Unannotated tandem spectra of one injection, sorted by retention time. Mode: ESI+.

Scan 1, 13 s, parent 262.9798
major:
262.976
moderate:
82.997 / 101.006 / 104.991 / 143.016 / 143.052 / 203.073 / 203.106
minor:
98.974 / 128.952 / 139.038 / 161.064 / 161.996 / 180.975 / 203.045 / 204.935 / 245.109 / 246.132

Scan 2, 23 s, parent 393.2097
major:
114.893 / 294.873
moderate:
112.895 / 136.939 / 292.875
minor:
138.939 / 212.869 / 252.856 / 260.927 / 276.899 / 294.927 / 310.849

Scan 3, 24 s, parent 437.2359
major:
112.896 / 114.891 / 272.827 / 294.871 / 339.000
moderate:
116.891 / 136.939 / 138.937 / 166.950 / 210.867 / 256.990 / 278.900 / 281.010 / 296.874 / 337.099 / 338.867 / 339.110 / 377.058

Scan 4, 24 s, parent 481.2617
major:
136.940 / 218.942 / 300.946 / 316.920
moderate:
234.916 / 382.948 / 398.923
minor:
202.969 / 284.972

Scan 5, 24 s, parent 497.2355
major:
136.940 / 218.943 / 316.920 / 497.235
moderate:
234.917 / 300.947 / 332.894 / 398.923
minor:
414.896

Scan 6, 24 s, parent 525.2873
major:
112.896 / 114.892 / 136.940 / 262.925 / 278.899 / 292.875 / 442.901
moderate:
166.949 / 218.942 / 260.931 / 263.046 / 276.901 / 300.946 / 316.928 / 345.021 / 360.954 / 426.757 / 426.931

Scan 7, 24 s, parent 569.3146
major:
307.012 / 471.019
moderate:
112.894 / 136.939 / 166.948 / 218.944 / 234.915 / 292.874 / 316.919 / 389.010 / 470.770 / 486.985
minor:
294.876 / 388.931 / 389.027 / 471.127 / 471.203 / 487.015

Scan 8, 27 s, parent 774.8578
major:
594.875 / 774.856
moderate:
218.943 / 234.917 / 300.947 / 316.919 / 332.895 / 398.922 / 414.897 / 480.926 / 496.897 / 578.899 / 676.877
minor:
136.939 / 512.870 / 578.734 / 610.853 / 745.323

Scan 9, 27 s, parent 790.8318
major:
790.824
moderate:
234.916 / 316.920 / 332.894 / 414.895 / 496.900 / 512.874 / 594.874 / 610.843 / 692.853
minor:
136.940 / 218.943 / 300.943 / 398.922 / 430.869 / 528.850 / 608.934 / 626.809

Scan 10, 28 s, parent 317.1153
major:
136.940 / 218.943
moderate:
234.917 / 317.115

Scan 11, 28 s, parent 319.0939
major:
319.097
moderate:
136.939 / 138.938 / 220.941
minor:
94.930 / 122.925 / 160.901 / 176.873 / 176.933 / 218.943 / 220.905 / 221.031 / 233.037 / 234.919 / 236.916 / 274.909

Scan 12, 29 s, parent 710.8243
major:
176.872 / 425.134 / 612.852 / 650.802 / 710.821
moderate:
234.914 / 284.972 / 316.922 / 332.886 / 416.874 / 425.152 / 427.134 / 453.171 / 454.166 / 454.838 / 484.942 / 552.800 / 650.767

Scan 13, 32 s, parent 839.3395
major:
425.136 / 453.167
moderate:
839.340

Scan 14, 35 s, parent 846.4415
major:
415.210 / 432.237
moderate:
119.085 / 281.138 / 846.443
minor:
135.080 / 295.117 / 397.200

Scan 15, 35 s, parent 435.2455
major:
418.221
moderate:
119.085 / 120.089 / 435.245
minor:
121.091 / 135.080 / 136.083 / 137.085 / 229.002 / 283.143 / 284.147 / 400.209 / 417.220

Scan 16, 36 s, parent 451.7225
major:
416.321
moderate:
397.327 / 416.288 / 434.338 / 435.181
minor:
191.134 / 322.255 / 335.241 / 433.309 / 433.332

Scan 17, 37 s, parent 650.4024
major:
219.173 / 650.404
moderate:
415.214
minor:
119.085 / 203.139 / 281.146 / 453.179 / 454.172

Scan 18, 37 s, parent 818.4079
major:
415.212 / 432.239
moderate:
387.180 / 404.207 / 818.414
minor:
119.085 / 281.136

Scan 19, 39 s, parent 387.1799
major:
387.185
moderate:
105.070 / 175.014 / 331.129
minor:
83.049 / 93.070 / 119.048 / 119.084 / 121.064 / 129.054 / 133.064 / 147.064 / 231.076 / 267.122 / 275.069 / 281.102 / 369.170 / 369.202

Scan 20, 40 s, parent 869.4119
major:
453.167 / 454.171 / 455.169

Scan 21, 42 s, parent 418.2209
major:
418.220
moderate:
119.085 / 120.088 / 121.091
minor:
91.054 / 107.085 / 108.089 / 122.095 / 133.065 / 134.067 / 135.079 / 136.083 / 137.084 / 282.132 / 283.145 / 284.146 / 297.122 / 400.209

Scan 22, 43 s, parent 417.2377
major:
119.085 / 120.089
moderate:
121.092 / 135.080
minor:
107.085 / 133.065 / 136.083 / 137.086 / 282.142 / 283.143 / 399.210

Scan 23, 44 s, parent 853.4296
major:
437.193 / 438.197 / 439.201

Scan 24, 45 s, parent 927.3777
major:
513.179 / 927.381
moderate:
453.162 / 867.359
minor:
437.191 / 455.167 / 512.129

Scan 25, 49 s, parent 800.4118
major:
369.181 / 415.211
moderate:
313.121 / 386.209 / 432.239 / 800.417
minor:
119.085 / 135.080 / 281.136 / 397.206

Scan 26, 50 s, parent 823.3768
major:
437.193 / 823.379
moderate:
409.172
minor:
453.165 / 454.172 / 455.170

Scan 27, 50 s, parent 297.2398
major:
149.023 / 150.027 / 297.243
moderate:
205.083 / 206.088 / 279.232 / 280.163
minor:
95.086 / 121.032 / 121.100 / 122.029 / 135.114 / 137.128 / 223.169 / 243.217 / 265.113 / 280.193 / 281.052

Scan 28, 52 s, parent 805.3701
major:
437.195
moderate:
391.172 / 805.370

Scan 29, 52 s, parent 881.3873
major:
467.184
moderate:
453.168 / 881.395

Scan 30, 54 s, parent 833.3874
major:
419.182
moderate:
437.194 / 833.385
minor:
435.161

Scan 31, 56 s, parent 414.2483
major:
119.085 / 397.201
moderate:
135.080 / 263.127
minor:
107.085 / 129.054 / 133.064 / 157.100 / 159.115 / 199.112 / 207.102 / 217.122 / 247.133

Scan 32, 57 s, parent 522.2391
major:
449.149
moderate:
393.086 / 505.217 / 522.241
minor:
105.069 / 260.991 / 265.106 / 337.025 / 385.166 / 466.177

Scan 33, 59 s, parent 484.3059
major:
484.303
moderate:
88.113 / 403.357 / 413.345 / 431.349 / 449.360 / 467.373
minor:
100.112 / 133.084 / 273.262 / 291.233 / 327.200 / 349.275 / 371.329 / 389.344 / 405.964 / 421.349 / 421.370

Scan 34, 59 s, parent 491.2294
major:
491.231
moderate:
59.062
minor:
143.088 / 146.982 / 187.147 / 286.250 / 321.267 / 341.231 / 359.265 / 403.374 / 409.178 / 431.259 / 432.217 / 432.247 / 437.351 / 455.354 / 473.357 / 474.385

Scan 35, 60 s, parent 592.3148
major:
592.322
moderate:
88.113 / 512.408
minor:
119.089 / 178.126 / 184.073 / 327.204 / 415.219 / 495.391 / 512.432 / 532.333

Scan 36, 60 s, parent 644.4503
major:
230.247 / 644.454
moderate:
366.139
minor:
365.133 / 459.290 / 584.274

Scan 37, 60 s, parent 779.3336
major:
365.135 / 437.193 / 779.342
minor:
381.113 / 481.213

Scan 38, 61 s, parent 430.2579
major:
430.258
moderate:
88.113 / 133.064 / 251.128 / 279.124 / 385.194 / 413.196
minor:
119.086 / 133.099 / 134.104 / 171.108 / 261.108 / 263.130 / 333.305 / 367.195 / 395.299 / 413.212 / 413.358

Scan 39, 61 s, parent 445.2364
major:
428.220
moderate:
59.062 / 119.084 / 120.087 / 220.978 / 400.206 / 427.319
minor:
102.127 / 103.127 / 119.089 / 174.117 / 333.093 / 344.147 / 392.318 / 399.208 / 427.206 / 428.356

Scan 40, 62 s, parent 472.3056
major:
88.113 / 427.212
moderate:
133.062 / 295.219 / 303.161 / 391.368 / 419.342 / 423.307 / 437.218 / 437.337 / 455.347 / 455.368
minor:
59.064 / 102.125 / 119.082 / 119.088 / 437.325 / 455.217

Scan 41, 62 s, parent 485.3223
major:
414.344 / 432.350 / 450.366 / 468.379
moderate:
59.063 / 71.062 / 88.113 / 89.116 / 396.332 / 404.359 / 467.382
minor:
89.062 / 328.207 / 390.349 / 403.357 / 422.367 / 449.365 / 483.707

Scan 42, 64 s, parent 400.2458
major:
88.113 / 400.250
moderate:
119.086 / 133.064 / 159.116 / 187.111 / 233.117 / 337.181 / 383.188
minor:
88.078 / 157.099 / 169.099 / 237.164 / 249.113 / 318.118 / 344.136 / 365.301 / 383.279

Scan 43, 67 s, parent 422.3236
major:
422.327
minor:
85.025 / 88.114 / 144.103 / 149.024 / 175.023 / 211.207 / 324.214 / 349.095 / 349.110 / 359.302 / 362.261 / 369.277 / 387.287 / 405.152 / 405.169 / 405.305 / 405.375

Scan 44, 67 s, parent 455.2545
major:
455.250
moderate:
59.062
minor:
337.221 / 395.157 / 397.195 / 414.272 / 419.353 / 437.365

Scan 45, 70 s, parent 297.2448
major:
149.023 / 150.026
moderate:
206.088 / 279.233 / 280.163
minor:
57.071 / 69.073 / 109.102 / 121.027 / 121.099 / 133.062 / 205.086 / 209.158 / 233.222 / 243.209 / 261.211 / 261.227 / 280.220

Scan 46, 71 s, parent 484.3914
major:
467.371 / 484.387
moderate:
88.114 / 403.360 / 413.344 / 421.366 / 431.352 / 449.361
minor:
89.060 / 133.085 / 184.074 / 229.223 / 273.246 / 279.234 / 291.231 / 327.202 / 407.354 / 466.339

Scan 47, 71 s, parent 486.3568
major:
486.357
moderate:
88.113 / 119.086 / 405.378 / 415.362 / 433.368 / 441.219 / 451.379 / 469.386
minor:
71.063 / 279.266 / 335.180 / 389.340 / 397.343 / 397.368 / 415.342 / 415.391 / 469.254

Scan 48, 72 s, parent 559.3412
major:
500.226
moderate:
59.062 / 499.212
minor:
86.096 / 162.955 / 542.438 / 557.528

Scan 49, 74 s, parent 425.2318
major:
133.065 / 291.156 / 425.235
moderate:
85.029 / 141.089 / 187.109
minor:
59.064 / 99.044 / 107.090 / 135.082 / 159.118 / 177.124 / 233.117 / 240.145 / 249.111 / 337.182 / 372.302 / 390.297

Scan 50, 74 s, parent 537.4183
major:
537.415
moderate:
501.392 / 502.403 / 519.404 / 520.236 / 520.418
minor:
59.066 / 373.108 / 387.288 / 389.336 / 394.106 / 399.314 / 465.374 / 477.266 / 483.372 / 483.395 / 502.375 / 516.295

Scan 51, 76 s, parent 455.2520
major:
455.249
moderate:
59.062 / 119.084
minor:
133.068 / 279.123 / 283.171 / 284.180 / 305.167 / 337.273 / 377.343 / 391.341 / 391.368 / 395.164 / 397.199 / 401.338 / 419.355 / 420.352 / 438.359

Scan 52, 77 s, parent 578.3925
major:
520.340
moderate:
184.073 / 578.393
minor:
502.326

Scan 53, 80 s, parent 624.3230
major:
542.323 / 624.322
moderate:
461.204 / 483.251 / 564.314
minor:
104.107 / 203.009 / 262.077 / 503.184 / 507.242 / 507.260 / 508.258 / 521.206 / 562.243 / 564.246 / 566.312 / 566.336

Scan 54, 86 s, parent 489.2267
major:
489.227
moderate:
59.062
minor:
105.070 / 119.087 / 135.083 / 247.097 / 249.107 / 301.213 / 369.168 / 375.107 / 383.143 / 392.349 / 416.222 / 431.174 / 453.345 / 454.374 / 471.278 / 472.269

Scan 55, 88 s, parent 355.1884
major:
273.183 / 355.189
moderate:
59.062 / 119.080 / 133.066 / 159.117 / 221.118
minor:
129.078 / 131.089 / 149.025 / 152.067 / 165.077 / 205.118 / 235.145 / 291.237 / 319.292 / 337.279 / 338.242

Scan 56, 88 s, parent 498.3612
major:
184.073
moderate:
185.076 / 186.077 / 480.336
minor:
86.096 / 125.000 / 481.380

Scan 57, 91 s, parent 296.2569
major:
149.023
moderate:
205.086 / 279.160
minor:
121.030 / 296.260

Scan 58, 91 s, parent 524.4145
major:
184.073 / 481.229 / 524.421
moderate:
185.077 / 186.078 / 199.111 / 327.198 / 421.237 / 451.168 / 483.144 / 483.190 / 489.347 / 489.404 / 506.428 / 507.345 / 507.405 / 518.306 / 518.338

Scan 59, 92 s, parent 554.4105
major:
496.340
moderate:
184.073
minor:
478.330

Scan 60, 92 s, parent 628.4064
major:
570.355
moderate:
184.072 / 568.346 / 628.406
minor:
104.106 / 177.105 / 496.333 / 497.323 / 497.351 / 539.445 / 552.321 / 552.349 / 570.268 / 575.451 / 592.236 / 593.498 / 611.480

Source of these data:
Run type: pooled QC
Study: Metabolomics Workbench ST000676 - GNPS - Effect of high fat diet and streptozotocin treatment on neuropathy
